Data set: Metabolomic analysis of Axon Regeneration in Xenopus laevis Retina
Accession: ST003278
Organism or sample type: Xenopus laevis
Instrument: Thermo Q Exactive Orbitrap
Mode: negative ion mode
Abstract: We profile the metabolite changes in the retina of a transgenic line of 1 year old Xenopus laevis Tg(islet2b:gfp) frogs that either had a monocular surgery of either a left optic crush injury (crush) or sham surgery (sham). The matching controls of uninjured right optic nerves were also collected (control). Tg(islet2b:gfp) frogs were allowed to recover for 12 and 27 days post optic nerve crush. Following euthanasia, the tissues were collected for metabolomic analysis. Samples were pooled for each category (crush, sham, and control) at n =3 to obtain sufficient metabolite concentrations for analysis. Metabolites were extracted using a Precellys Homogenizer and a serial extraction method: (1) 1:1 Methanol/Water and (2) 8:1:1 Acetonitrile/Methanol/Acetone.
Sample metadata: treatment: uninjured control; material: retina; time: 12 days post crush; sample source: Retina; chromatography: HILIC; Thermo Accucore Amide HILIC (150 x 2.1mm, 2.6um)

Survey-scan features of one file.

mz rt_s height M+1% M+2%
242.943 626 9.9e3 - -
180.899 626 9.7e3 - -
128.958 626 8.3e3 - -
158.846 626 7.7e3 - -
164.926 626 7.6e3 - -
202.987 626 4.6e3 - -
113.988 626 3.9e3 - -
235.083 626 3.3e3 - -
174.955 630 2.8e4 - -
164.835 630 2.2e4 - -
132.867 630 1.4e4 - -
170.870 630 1.1e4 - -
188.971 630 1.1e4 - -
105.018 635 3.8e4 - -
174.955 635 3.5e4 4 -
80.974 635 2.5e4 - -
172.087 635 2.4e4 15 -
180.972 635 2.0e4 - -
190.928 635 2.0e4 - -
119.034 635 1.9e4 - -
188.971 635 1.7e4 - -
170.870 635 1.5e4 - -
132.867 635 1.5e4 - -
127.000 635 1.3e4 - -
204.944 635 1.2e4 - -
208.064 635 1.0e4 12 36
172.867 635 9.6e3 - -
248.960 635 9.5e3 - -
92.006 635 9.4e3 - -
134.864 635 8.6e3 - -
102.956 635 8.4e3 - -
180.899 635 8.4e3 - -
242.943 635 7.6e3 - -
128.958 635 7.5e3 - -
164.926 635 6.7e3 - -
158.978 635 5.5e3 - -
258.916 635 4.4e3 - -
189.931 635 4.2e3 - -
136.862 635 4.2e3 - -
140.985 635 4.0e3 - -
256.959 635 3.6e3 - -
262.976 635 3.4e3 - -
202.987 635 3.4e3 - -
194.988 635 3.3e3 - -
186.883 635 3.1e3 - -
178.942 635 3.0e3 - -
316.948 636 4.2e3 - -
182.896 636 3.0e3 - -
80.974 639 3.4e4 - -
160.841 646 6.7e4 - -
105.018 646 3.5e4 - -
174.955 646 2.7e4 - -
80.974 646 2.5e4 - -
164.835 646 2.1e4 - -
190.928 646 1.6e4 - -
119.034 646 1.3e4 - -
127.000 646 9.9e3 - -
134.864 646 8.0e3 - -
82.971 646 7.9e3 - -
180.972 647 1.6e4 - -
248.960 647 8.4e3 - -
105.018 653 5.7e4 - -
119.034 653 1.8e4 - -
174.955 654 3.2e4 - -
172.087 654 2.3e4 - -
180.972 654 2.1e4 - -
132.867 654 2.0e4 - -
188.971 654 1.6e4 - -
127.000 654 1.4e4 - -
248.960 654 1.2e4 - -
134.864 654 1.1e4 - -
128.958 654 8.8e3 - -
134.865 654 7.7e3 - -
242.943 654 6.2e3 - -
158.846 654 5.5e3 - -
194.988 654 4.9e3 - -
140.985 654 4.8e3 - -
262.976 654 3.7e3 - -
166.832 654 3.6e3 - -
202.987 654 3.3e3 - -
189.931 654 3.2e3 - -
146.938 654 3.0e3 - -
136.862 656 4.2e3 - -
170.943 656 3.5e3 - -
235.083 656 3.2e3 - -
190.928 659 2.5e4 - -
204.944 659 1.8e4 - -
82.971 659 1.8e4 - -
208.064 659 8.1e3 - -
93.007 659 5.0e3 - -
421.227 659 4.9e3 - -
91.003 659 4.0e3 - -
218.093 659 3.0e3 - -
80.974 660 4.7e4 - -
134.864 660 8.0e3 - -
105.018 664 1.7e4 - -
132.867 670 1.1e4 - -
174.955 670 9.5e3 - -
134.864 670 6.4e3 - -
105.959 670 4.6e3 - -
